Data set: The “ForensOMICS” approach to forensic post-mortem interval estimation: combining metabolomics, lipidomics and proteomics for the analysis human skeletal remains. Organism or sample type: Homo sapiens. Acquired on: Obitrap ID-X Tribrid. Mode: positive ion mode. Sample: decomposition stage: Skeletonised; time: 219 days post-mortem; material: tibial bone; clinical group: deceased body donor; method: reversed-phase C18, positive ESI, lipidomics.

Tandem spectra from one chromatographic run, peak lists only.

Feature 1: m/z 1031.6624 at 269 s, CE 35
102.867 = 28.6
120.080 = 63.8
143.107 = 44.1
174.044 = 49.3
174.195 = 46.9
582.290 = 100.0
870.308 = 54.7
1023.110 = 60.0

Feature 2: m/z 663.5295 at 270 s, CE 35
103.039 = 18.6
145.028 = 20.8
177.054 = 40.5
186.942 = 20.7
234.883 = 18.8
306.315 = 36.5
309.815 = 19.8
327.077 = 28.6
383.140 = 52.2
387.233 = 19.1
439.203 = 62.2
495.265 = 100.0
551.327 = 81.8
607.389 = 61.1

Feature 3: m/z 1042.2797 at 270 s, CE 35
102.985 = 47.6
118.077 = 54.6
142.175 = 74.0
149.886 = 63.5
170.169 = 77.6
202.881 = 65.8
234.954 = 74.8
282.724 = 74.4
346.695 = 73.9
410.145 = 79.9
608.639 = 100.0

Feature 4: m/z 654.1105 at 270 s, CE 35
88.090 = 73.8
89.059 = 100.0
129.070 = 83.1
133.085 = 86.8
433.731 = 69.4
594.186 = 67.3

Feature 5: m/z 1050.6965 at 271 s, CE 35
104.106 = 46.5
135.898 = 63.8
136.040 = 64.5
143.928 = 70.8
193.158 = 78.5
231.752 = 83.8
288.240 = 74.3
315.707 = 75.8
609.651 = 85.8
639.808 = 89.5
676.200 = 80.4
864.455 = 92.1
1005.635 = 100.0
1029.839 = 97.9

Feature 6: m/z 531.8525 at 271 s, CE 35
89.060 = 51.3
133.085 = 50.5
198.109 = 29.7
233.189 = 35.6
272.048 = 31.1
277.215 = 49.9
318.791 = 42.5
372.261 = 30.1
403.234 = 62.2
471.796 = 33.1
472.798 = 53.9
489.806 = 33.4
490.809 = 34.2
515.357 = 100.0

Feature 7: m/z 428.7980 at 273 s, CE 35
79.964 = 47.2
158.160 = 42.7
168.988 = 42.2
205.778 = 50.1
410.251 = 100.0

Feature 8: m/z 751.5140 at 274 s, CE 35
103.933 = 5.8
111.061 = 7.1
149.819 = 8.4
193.978 = 10.4
222.896 = 12.4
336.690 = 10.7
673.188 = 11.9
706.480 = 14.3
751.517 = 100.0

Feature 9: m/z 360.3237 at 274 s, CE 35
65.940 = 4.3
101.884 = 4.9
209.798 = 4.3
251.007 = 5.0
315.186 = 5.0
355.739 = 4.6
360.324 = 100.0

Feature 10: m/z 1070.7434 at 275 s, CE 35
118.073 = 17.8
130.910 = 16.8
161.131 = 20.0
182.070 = 19.9
192.984 = 23.7
218.219 = 20.7
298.917 = 23.1
310.232 = 22.8
500.059 = 22.2
629.365 = 100.0
647.376 = 73.3
1009.578 = 29.0

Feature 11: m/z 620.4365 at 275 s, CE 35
89.059 = 27.3
98.024 = 9.9
133.086 = 27.6
165.091 = 10.1
177.112 = 19.1
227.200 = 13.2
233.190 = 8.6
277.216 = 18.4
339.899 = 9.0
360.062 = 9.0
366.266 = 9.7
543.048 = 8.9
603.408 = 27.3
620.440 = 100.0

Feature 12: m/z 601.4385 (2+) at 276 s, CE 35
133.085 = 55.3
173.457 = 100.0
173.467 = 35.3
177.112 = 19.9
182.504 = 16.3
235.063 = 14.9
307.328 = 15.9
319.108 = 15.8
335.269 = 25.2
380.456 = 15.1
417.258 = 16.5
590.479 = 16.5
603.542 = 36.0
873.734 = 19.8

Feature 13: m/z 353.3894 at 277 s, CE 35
80.024 = 1.8
82.086 = 1.6
83.952 = 1.5
87.076 = 1.7
274.254 = 2.0
342.421 = 1.7
353.389 = 100.0

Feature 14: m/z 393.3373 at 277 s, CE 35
89.065 = 32.3
96.010 = 33.5
106.947 = 32.2
126.055 = 60.0
127.039 = 100.0
218.100 = 35.4
270.206 = 42.6
294.223 = 36.1
299.186 = 36.5
356.959 = 38.3

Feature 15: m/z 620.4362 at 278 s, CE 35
89.059 = 18.6
114.004 = 8.8
133.085 = 21.6
149.902 = 8.3
165.090 = 10.3
233.189 = 9.8
274.185 = 9.2
277.216 = 20.8
320.775 = 7.9
324.132 = 8.0
530.957 = 8.5
580.366 = 10.2
603.409 = 25.7
620.440 = 100.0

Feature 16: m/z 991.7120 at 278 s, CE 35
99.950 = 10.0
107.066 = 14.2
141.082 = 17.7
154.137 = 15.3
181.863 = 18.3
184.916 = 16.2
259.029 = 21.3
301.200 = 19.1
334.266 = 20.4
460.430 = 19.4
558.323 = 100.0
594.410 = 23.9
674.072 = 21.8
991.717 = 67.7

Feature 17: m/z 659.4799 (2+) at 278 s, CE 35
133.085 = 4.6
171.092 = 6.2
173.455 = 19.4
173.464 = 49.5
184.073 = 100.0
410.038 = 4.7
661.466 = 4.3
661.527 = 19.1
702.782 = 4.3

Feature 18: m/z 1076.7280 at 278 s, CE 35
104.126 = 55.8
115.139 = 49.2
201.952 = 79.9
298.147 = 96.2
549.253 = 100.0
588.788 = 86.8

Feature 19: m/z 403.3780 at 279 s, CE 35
66.953 = 85.5
66.955 = 92.3
71.085 = 84.1
72.029 = 74.7
72.903 = 90.1
76.001 = 74.7
104.012 = 100.0
146.055 = 78.6
174.105 = 74.7
184.854 = 73.8
255.928 = 81.4
257.881 = 95.4
349.817 = 95.3
382.959 = 90.6

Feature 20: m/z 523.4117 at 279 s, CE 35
89.059 = 12.5
196.839 = 8.2
429.023 = 8.5
523.411 = 100.0

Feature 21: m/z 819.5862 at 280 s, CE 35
89.059 = 100.0
102.867 = 39.2
111.126 = 48.7
120.887 = 54.3
120.967 = 47.4
133.085 = 94.0
134.903 = 56.3
136.074 = 50.6
146.093 = 57.4
272.036 = 63.8
321.651 = 77.8
399.683 = 71.2
507.310 = 75.0
520.392 = 76.1

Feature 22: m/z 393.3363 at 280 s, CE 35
122.952 = 21.7
127.039 = 100.0
393.334 = 28.3

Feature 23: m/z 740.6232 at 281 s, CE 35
87.044 = 58.8
89.059 = 54.3
103.942 = 63.0
114.140 = 54.5
117.105 = 55.4
136.174 = 66.1
146.144 = 72.7
156.130 = 83.2
239.047 = 88.1
262.236 = 76.4
331.389 = 100.0
434.856 = 86.0

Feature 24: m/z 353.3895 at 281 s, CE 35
62.079 = 3.2
164.921 = 4.0
273.956 = 3.5
349.306 = 3.5
353.389 = 100.0

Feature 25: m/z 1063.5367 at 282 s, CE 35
115.082 = 61.8
143.033 = 60.5
183.022 = 81.2
299.944 = 87.1
557.571 = 100.0
851.755 = 96.8

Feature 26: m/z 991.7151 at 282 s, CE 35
104.904 = 12.8
129.932 = 13.9
149.996 = 21.9
158.852 = 17.4
160.987 = 15.5
409.214 = 18.6
540.314 = 36.6
558.323 = 100.0
706.691 = 21.7
991.712 = 45.6

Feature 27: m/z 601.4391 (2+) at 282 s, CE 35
133.086 = 49.4
141.066 = 11.7
161.081 = 11.0
172.031 = 10.5
173.459 = 100.0
227.456 = 12.8
334.241 = 35.1
352.252 = 31.8
416.261 = 14.6
437.047 = 15.1
805.613 = 12.5
845.727 = 13.1
948.228 = 12.7
1086.414 = 12.8

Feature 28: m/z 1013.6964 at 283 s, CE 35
147.130 = 2.2
175.075 = 3.0
220.084 = 2.5
280.714 = 2.4
705.969 = 3.1
749.251 = 3.0
969.669 = 8.1
995.687 = 3.5
1013.695 = 100.0

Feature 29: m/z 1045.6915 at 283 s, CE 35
120.080 = 19.0
164.797 = 8.5
166.049 = 7.7
193.034 = 8.6
207.112 = 16.9
261.225 = 10.1
273.033 = 8.6
276.285 = 8.9
302.230 = 8.9
318.144 = 25.8
389.218 = 19.4
455.505 = 9.8
564.280 = 43.4
582.290 = 100.0

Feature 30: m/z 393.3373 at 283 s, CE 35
66.941 = 41.6
127.039 = 100.0
210.957 = 40.1
225.934 = 39.5
320.275 = 49.6

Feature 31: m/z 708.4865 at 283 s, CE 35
81.111 = 14.3
89.060 = 35.5
109.020 = 14.1
169.157 = 15.1
191.156 = 17.0
227.201 = 25.5
277.217 = 19.4
411.769 = 15.0
439.205 = 28.1
495.270 = 85.4
551.331 = 32.1
578.852 = 15.7
663.456 = 80.0
708.496 = 100.0

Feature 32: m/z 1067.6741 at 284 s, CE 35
398.168 = 1.2
455.187 = 1.4
535.252 = 1.2
573.422 = 1.9
598.281 = 1.3
674.485 = 3.8
759.539 = 1.7
775.535 = 1.3
821.537 = 4.0
874.600 = 3.6
920.606 = 8.9
1023.644 = 1.3
1049.656 = 1.5
1067.674 = 100.0

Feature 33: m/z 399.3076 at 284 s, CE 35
63.005 = 6.7
251.022 = 7.6
274.927 = 7.8
296.294 = 11.9
399.308 = 100.0

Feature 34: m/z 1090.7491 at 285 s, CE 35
120.080 = 13.6
207.112 = 12.4
259.156 = 5.4
300.134 = 8.9
313.382 = 4.8
318.144 = 11.5
389.218 = 10.5
403.229 = 4.6
417.212 = 5.8
531.133 = 4.8
564.280 = 22.5
582.291 = 100.0
596.306 = 16.3
799.194 = 4.7

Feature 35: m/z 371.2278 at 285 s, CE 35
66.025 = 68.6
101.059 = 75.0
111.044 = 69.1
129.054 = 100.0
147.065 = 98.6
151.067 = 54.8
174.975 = 55.7
211.895 = 55.2
248.884 = 60.8
268.262 = 71.7

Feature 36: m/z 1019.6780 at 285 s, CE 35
120.080 = 18.3
207.112 = 14.6
217.096 = 4.9
231.112 = 5.0
318.144 = 16.6
389.218 = 11.3
417.213 = 11.9
465.214 = 5.5
518.275 = 5.2
536.285 = 5.9
554.292 = 5.8
564.281 = 35.4
582.291 = 100.0
596.305 = 10.3

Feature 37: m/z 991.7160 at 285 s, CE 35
98.015 = 15.1
152.866 = 25.7
205.786 = 30.1
231.269 = 28.1
235.734 = 27.0
247.051 = 30.4
260.810 = 27.4
268.135 = 28.8
310.670 = 32.8
485.102 = 30.6
558.325 = 100.0
991.710 = 63.2

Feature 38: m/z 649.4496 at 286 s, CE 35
119.047 = 2.4
185.791 = 2.2
250.252 = 11.9
282.243 = 5.0
369.292 = 3.3
393.788 = 2.1
410.204 = 2.0
460.450 = 2.7
481.491 = 2.2
490.461 = 11.9
490.838 = 2.3
508.471 = 20.8
626.462 = 2.1
649.448 = 100.0

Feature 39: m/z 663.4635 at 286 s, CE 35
184.073 = 3.0
306.314 = 2.0
327.078 = 3.1
366.338 = 1.4
376.304 = 1.3
383.142 = 2.9
439.203 = 3.8
495.266 = 11.4
547.485 = 3.4
549.206 = 1.3
551.331 = 4.0
607.390 = 6.0
621.518 = 2.6
663.466 = 100.0

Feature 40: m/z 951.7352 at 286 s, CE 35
103.060 = 52.8
110.984 = 54.7
126.932 = 57.8
141.867 = 63.2
153.143 = 66.2
366.454 = 86.2
419.311 = 85.3
767.076 = 88.0
834.163 = 100.0

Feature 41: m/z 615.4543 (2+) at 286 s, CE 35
133.085 = 5.9
173.461 = 28.8
309.590 = 4.7
335.219 = 11.5
337.232 = 4.5
384.334 = 11.0
617.414 = 11.2
617.471 = 100.0
741.209 = 4.1
753.325 = 4.5
884.641 = 4.8
887.014 = 4.1

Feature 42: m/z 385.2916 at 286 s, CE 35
66.074 = 7.6
166.920 = 7.1
196.111 = 7.3
324.323 = 10.6
385.292 = 100.0

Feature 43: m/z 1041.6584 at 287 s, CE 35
457.204 = 1.5
648.468 = 5.0
733.519 = 2.1
745.349 = 1.9
749.513 = 2.1
751.495 = 1.4
795.518 = 4.0
804.555 = 1.4
848.581 = 3.5
850.559 = 1.3
894.586 = 11.1
997.629 = 2.0
1023.642 = 1.6
1041.651 = 100.0

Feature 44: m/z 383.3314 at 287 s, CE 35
64.040 = 19.8
104.035 = 21.1
121.897 = 20.8
164.920 = 65.0
193.068 = 29.7
262.859 = 22.1
347.065 = 24.0
383.331 = 100.0

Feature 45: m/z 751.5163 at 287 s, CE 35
86.096 = 3.7
182.895 = 1.5
190.058 = 1.7
240.293 = 1.6
733.558 = 3.0
751.517 = 100.0

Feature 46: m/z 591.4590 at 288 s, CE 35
124.006 = 26.2
171.153 = 21.8
300.058 = 24.2
334.240 = 46.2
335.243 = 100.0
352.252 = 89.9
352.392 = 22.3
353.254 = 93.8
384.076 = 27.2
436.121 = 22.5
439.368 = 21.4
528.440 = 45.8
573.473 = 37.7
591.451 = 52.2

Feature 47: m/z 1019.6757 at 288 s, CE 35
120.080 = 20.0
172.075 = 5.8
207.112 = 16.1
271.107 = 4.5
300.133 = 8.6
318.144 = 13.1
389.218 = 12.5
417.213 = 9.4
546.270 = 6.8
564.280 = 36.6
578.296 = 11.8
582.291 = 100.0
596.306 = 24.0
802.482 = 5.1

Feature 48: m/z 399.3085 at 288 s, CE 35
175.023 = 3.0
197.872 = 2.6
295.714 = 3.1
296.294 = 4.0
399.307 = 100.0

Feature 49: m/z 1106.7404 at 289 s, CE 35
122.969 = 1.6
122.975 = 2.0
332.194 = 1.5
534.288 = 2.0
600.470 = 5.8
699.539 = 2.3
784.591 = 2.7
800.585 = 2.2
802.564 = 2.0
846.588 = 2.9
913.671 = 3.0
959.675 = 10.1
1062.727 = 1.5
1106.743 = 100.0

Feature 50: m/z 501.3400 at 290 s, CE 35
231.210 = 3.0
244.787 = 4.0
313.740 = 3.0
501.339 = 100.0

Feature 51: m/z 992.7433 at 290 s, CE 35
103.919 = 51.1
120.836 = 72.5
135.830 = 66.1
256.858 = 83.3
370.042 = 82.4
393.070 = 93.9
410.367 = 94.4
603.098 = 96.1
631.225 = 96.2
636.299 = 100.0

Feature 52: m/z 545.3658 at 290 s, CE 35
89.060 = 6.0
101.965 = 6.6
303.814 = 5.8
545.364 = 100.0

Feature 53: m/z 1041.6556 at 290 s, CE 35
389.155 = 1.9
568.959 = 2.0
648.467 = 3.7
682.198 = 2.1
710.574 = 2.1
781.513 = 2.3
795.520 = 3.8
804.561 = 3.6
843.495 = 4.3
848.584 = 3.9
894.589 = 11.2
956.582 = 3.9
997.787 = 1.9
1041.654 = 100.0

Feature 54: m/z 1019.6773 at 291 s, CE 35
120.081 = 29.5
136.077 = 13.0
207.113 = 19.7
209.046 = 15.4
235.209 = 17.8
417.212 = 21.1
564.280 = 30.8
582.291 = 100.0
596.306 = 47.8
808.023 = 20.0
966.422 = 20.5
991.674 = 18.3

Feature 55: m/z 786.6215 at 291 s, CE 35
137.059 = 11.5
165.090 = 59.4
168.061 = 6.3
233.795 = 8.9
249.184 = 9.0
249.809 = 8.6
277.179 = 14.6
279.123 = 7.2
344.765 = 7.4
448.290 = 7.7
455.899 = 8.8
687.538 = 10.6
705.543 = 100.0
723.555 = 17.0

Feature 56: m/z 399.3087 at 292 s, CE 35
99.920 = 4.5
122.900 = 4.0
198.825 = 4.2
241.248 = 4.0
296.295 = 7.4
297.290 = 4.5
399.308 = 100.0

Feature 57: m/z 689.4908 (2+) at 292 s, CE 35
147.362 = 4.6
173.458 = 7.4
184.073 = 100.0
691.537 = 26.6

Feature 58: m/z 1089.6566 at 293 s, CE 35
121.071 = 2.2
121.076 = 2.7
388.183 = 1.7
595.407 = 1.7
604.273 = 1.9
646.283 = 2.4
696.470 = 6.1
797.515 = 2.8
799.493 = 1.9
843.521 = 3.5
895.534 = 1.7
896.585 = 1.7
942.589 = 8.6
1089.658 = 100.0

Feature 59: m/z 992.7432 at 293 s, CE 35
109.889 = 50.3
119.975 = 46.3
121.958 = 47.6
149.131 = 59.5
151.970 = 54.5
155.054 = 55.4
174.096 = 58.0
262.918 = 77.1
359.390 = 69.3
438.824 = 73.3
448.466 = 77.5
470.394 = 100.0
614.218 = 77.7
632.600 = 72.3

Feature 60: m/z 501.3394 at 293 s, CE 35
229.287 = 9.7
239.728 = 10.4
294.003 = 11.8
343.344 = 11.7
501.338 = 100.0

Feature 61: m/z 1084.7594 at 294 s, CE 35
166.077 = 41.7
193.141 = 45.8
198.011 = 42.7
218.245 = 47.5
221.979 = 47.9
278.861 = 55.7
428.428 = 55.9
552.928 = 64.3
644.384 = 100.0
661.394 = 65.2
663.285 = 66.2
791.591 = 67.1
919.452 = 64.0
919.556 = 60.1

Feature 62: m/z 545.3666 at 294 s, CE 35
145.002 = 10.8
156.880 = 11.7
190.900 = 11.8
230.259 = 10.9
288.785 = 11.8
481.027 = 11.7
528.378 = 11.3
534.463 = 12.3
545.365 = 100.0

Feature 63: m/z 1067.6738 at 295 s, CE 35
119.007 = 4.8
120.080 = 19.4
207.112 = 8.0
217.097 = 5.1
218.214 = 4.0
318.145 = 4.4
462.871 = 5.2
563.775 = 4.5
564.280 = 21.2
582.291 = 48.7
640.391 = 4.8
883.527 = 5.8
920.606 = 5.8
1067.668 = 100.0

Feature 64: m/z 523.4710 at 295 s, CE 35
81.069 = 31.4
89.059 = 39.1
149.918 = 30.6
155.118 = 23.8
166.174 = 23.5
173.015 = 25.5
213.060 = 27.0
277.869 = 25.8
338.355 = 29.7
523.471 = 100.0

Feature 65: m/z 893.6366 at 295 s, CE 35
112.071 = 54.0
115.976 = 52.1
126.866 = 52.0
133.085 = 71.8
136.906 = 58.5
154.009 = 54.3
216.774 = 81.7
359.223 = 66.7
393.860 = 79.7
642.363 = 72.7
700.395 = 86.3
708.238 = 77.4
771.727 = 83.1
893.632 = 100.0

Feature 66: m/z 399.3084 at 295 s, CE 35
63.994 = 19.5
236.039 = 15.5
387.254 = 15.7
399.308 = 100.0

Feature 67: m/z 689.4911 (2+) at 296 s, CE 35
173.461 = 21.8
184.073 = 100.0
691.538 = 23.4

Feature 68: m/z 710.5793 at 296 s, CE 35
86.097 = 91.7
89.060 = 71.1
133.087 = 53.5
148.161 = 32.6
217.156 = 100.0
330.241 = 38.6
347.011 = 33.3
449.413 = 76.1
463.674 = 33.3
477.408 = 87.4
553.341 = 40.5
591.361 = 44.8
594.487 = 73.1
647.426 = 76.6

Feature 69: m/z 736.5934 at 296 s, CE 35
86.096 = 69.6
129.910 = 10.1
185.164 = 19.1
211.829 = 10.8
217.154 = 100.0
330.238 = 19.2
351.909 = 14.0
449.410 = 60.5
477.404 = 56.9
549.484 = 13.8
566.488 = 13.7
594.483 = 49.5
665.553 = 15.8
693.552 = 41.2

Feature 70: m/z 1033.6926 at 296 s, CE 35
120.080 = 17.3
187.144 = 5.9
207.112 = 15.0
234.148 = 6.7
300.133 = 10.1
318.144 = 12.7
336.153 = 8.3
431.229 = 8.2
568.311 = 9.1
578.296 = 32.7
596.307 = 100.0
719.263 = 5.7
819.342 = 6.9
912.170 = 5.8

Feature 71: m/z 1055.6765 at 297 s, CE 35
168.057 = 2.0
266.982 = 2.6
318.124 = 2.3
376.459 = 2.6
376.996 = 2.9
395.318 = 2.8
504.259 = 2.5
547.408 = 3.9
648.465 = 3.9
749.513 = 3.9
795.521 = 4.1
803.446 = 3.0
908.604 = 9.2
1055.673 = 100.0

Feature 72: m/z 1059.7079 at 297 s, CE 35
120.080 = 14.5
207.112 = 10.0
300.134 = 10.3
318.145 = 9.7
336.170 = 10.7
403.236 = 8.5
431.230 = 10.9
458.394 = 7.6
543.145 = 8.0
550.299 = 11.2
568.311 = 8.1
578.297 = 34.9
596.307 = 100.0
620.174 = 7.7

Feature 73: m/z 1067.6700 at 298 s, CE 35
120.080 = 8.0
207.112 = 3.6
389.219 = 2.8
564.280 = 5.6
573.398 = 4.9
582.290 = 17.3
690.459 = 4.9
736.464 = 5.0
837.527 = 2.7
883.532 = 11.3
920.602 = 2.9
950.612 = 9.9
996.617 = 11.7
1067.655 = 100.0

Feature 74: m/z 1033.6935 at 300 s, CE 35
120.080 = 20.1
207.112 = 19.0
217.096 = 6.2
300.134 = 7.6
318.144 = 17.8
403.232 = 11.2
431.229 = 9.7
447.202 = 8.2
550.301 = 8.3
564.279 = 11.0
568.312 = 6.8
578.296 = 38.4
582.292 = 26.4
596.307 = 100.0

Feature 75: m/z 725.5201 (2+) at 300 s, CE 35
133.086 = 33.8
173.458 = 100.0
173.467 = 29.0
177.112 = 13.8
203.132 = 6.9
221.138 = 9.9
240.958 = 6.8
265.164 = 7.2
392.423 = 6.4
427.520 = 7.0
495.411 = 8.1
727.024 = 13.5
887.185 = 7.1
1137.129 = 7.6

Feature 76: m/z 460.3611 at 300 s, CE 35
68.052 = 3.6
108.971 = 3.1
162.922 = 3.0
212.256 = 3.8
384.364 = 3.8
392.044 = 3.9
398.379 = 6.2
410.378 = 3.9
422.917 = 3.3
443.359 = 14.4
460.361 = 100.0

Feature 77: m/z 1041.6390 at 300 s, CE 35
340.143 = 3.5
352.010 = 4.3
484.862 = 3.5
548.086 = 4.1
662.827 = 3.8
690.858 = 3.5
710.450 = 5.4
732.416 = 3.6
811.514 = 7.6
857.513 = 8.0
924.586 = 5.6
949.141 = 3.6
970.601 = 16.4
1041.635 = 100.0

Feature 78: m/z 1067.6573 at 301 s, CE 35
104.927 = 1.8
120.080 = 4.0
163.027 = 2.5
185.969 = 3.0
186.209 = 2.9
280.982 = 3.3
422.249 = 3.7
573.400 = 5.1
837.535 = 6.5
883.533 = 15.1
950.610 = 6.9
996.614 = 20.2
1067.654 = 100.0

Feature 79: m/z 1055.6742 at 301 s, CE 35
153.118 = 2.4
194.954 = 2.3
198.814 = 2.4
201.008 = 2.2
209.144 = 2.2
220.916 = 2.5
534.945 = 2.8
558.081 = 2.9
648.470 = 3.0
771.147 = 2.9
809.537 = 4.2
908.605 = 10.6
1037.648 = 3.6
1055.673 = 100.0

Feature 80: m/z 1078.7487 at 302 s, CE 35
106.900 = 9.4
120.080 = 26.5
153.813 = 10.8
207.113 = 17.0
266.011 = 14.8
318.143 = 20.6
355.935 = 15.3
439.942 = 14.8
522.064 = 17.7
564.280 = 23.9
578.296 = 19.5
582.291 = 100.0
596.307 = 74.6
1031.285 = 14.1

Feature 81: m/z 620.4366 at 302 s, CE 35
89.059 = 34.7
133.086 = 26.3
209.781 = 11.5
227.201 = 14.2
233.189 = 19.0
277.216 = 28.3
303.713 = 11.1
365.207 = 10.4
469.564 = 11.8
491.283 = 19.1
551.678 = 14.3
603.410 = 30.4
620.440 = 100.0

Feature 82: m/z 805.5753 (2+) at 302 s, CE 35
173.459 = 100.0
184.073 = 12.9
226.259 = 9.8
260.403 = 11.3
274.772 = 9.9
430.103 = 9.5
430.845 = 10.4
465.683 = 12.7
549.568 = 12.4
614.898 = 10.8
616.420 = 12.8
948.625 = 11.7
1101.916 = 11.7
1610.632 = 12.8

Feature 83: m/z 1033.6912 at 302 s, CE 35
120.080 = 33.5
189.102 = 8.9
207.112 = 25.7
318.145 = 30.5
336.172 = 9.6
353.344 = 9.1
389.217 = 9.8
399.204 = 11.3
417.212 = 12.4
564.280 = 21.8
578.295 = 19.8
582.291 = 100.0
596.307 = 72.7
611.417 = 9.2

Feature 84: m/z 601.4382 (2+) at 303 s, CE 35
133.086 = 26.6
134.089 = 6.6
173.461 = 100.0
177.112 = 10.2
178.115 = 5.1
198.632 = 4.9
215.564 = 4.9
248.173 = 4.7
289.289 = 5.3
416.259 = 5.5
417.259 = 8.4
527.893 = 5.4
585.448 = 6.0
1013.463 = 5.8

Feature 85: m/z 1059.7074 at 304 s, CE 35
104.993 = 16.7
205.089 = 20.7
207.156 = 22.9
361.170 = 24.4
578.295 = 38.3
582.291 = 58.8
596.307 = 100.0
1059.712 = 50.2

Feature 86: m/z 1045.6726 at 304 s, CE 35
113.030 = 30.4
119.947 = 27.6
136.075 = 61.0
404.331 = 39.6
472.398 = 48.4
509.746 = 55.0
533.408 = 85.0
603.161 = 53.4
627.715 = 48.8
696.470 = 81.1
779.366 = 61.1
1008.845 = 47.1
1017.676 = 100.0
1045.669 = 53.8

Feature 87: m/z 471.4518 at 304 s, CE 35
89.059 = 75.7
125.016 = 42.4
125.148 = 45.7
133.085 = 63.3
209.189 = 81.1
215.876 = 41.3
226.216 = 94.0
244.227 = 47.6
267.246 = 42.6
267.912 = 47.2
283.996 = 44.2
330.795 = 42.7
351.347 = 46.7
453.392 = 100.0

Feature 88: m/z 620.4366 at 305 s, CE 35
89.059 = 31.4
114.949 = 8.9
133.086 = 21.1
160.879 = 9.6
162.017 = 8.9
175.943 = 9.9
183.094 = 9.5
227.200 = 14.9
233.190 = 19.6
277.215 = 18.9
291.878 = 9.1
600.479 = 9.8
603.408 = 26.0
620.440 = 100.0

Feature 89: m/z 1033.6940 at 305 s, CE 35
120.080 = 22.4
207.112 = 12.5
263.896 = 10.3
354.182 = 15.3
395.154 = 9.9
417.215 = 13.6
436.407 = 10.5
454.036 = 11.2
462.486 = 11.9
545.295 = 12.0
564.281 = 20.1
582.291 = 100.0
596.306 = 29.6
646.895 = 13.1

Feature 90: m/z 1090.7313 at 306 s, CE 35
104.091 = 39.3
124.072 = 50.4
149.845 = 56.7
162.109 = 56.7
268.740 = 61.6
394.141 = 79.4
533.409 = 88.0
783.301 = 75.4
836.574 = 69.9
838.843 = 80.2
915.698 = 75.9
1045.675 = 100.0

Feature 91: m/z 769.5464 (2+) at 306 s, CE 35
133.086 = 100.0
173.457 = 76.7
173.467 = 26.9
177.112 = 40.5
221.138 = 16.7
265.164 = 11.1
341.342 = 14.7
385.369 = 11.8
397.243 = 10.8
761.037 = 10.6
769.543 = 27.8
960.590 = 13.1
1125.826 = 12.3
1168.853 = 10.8
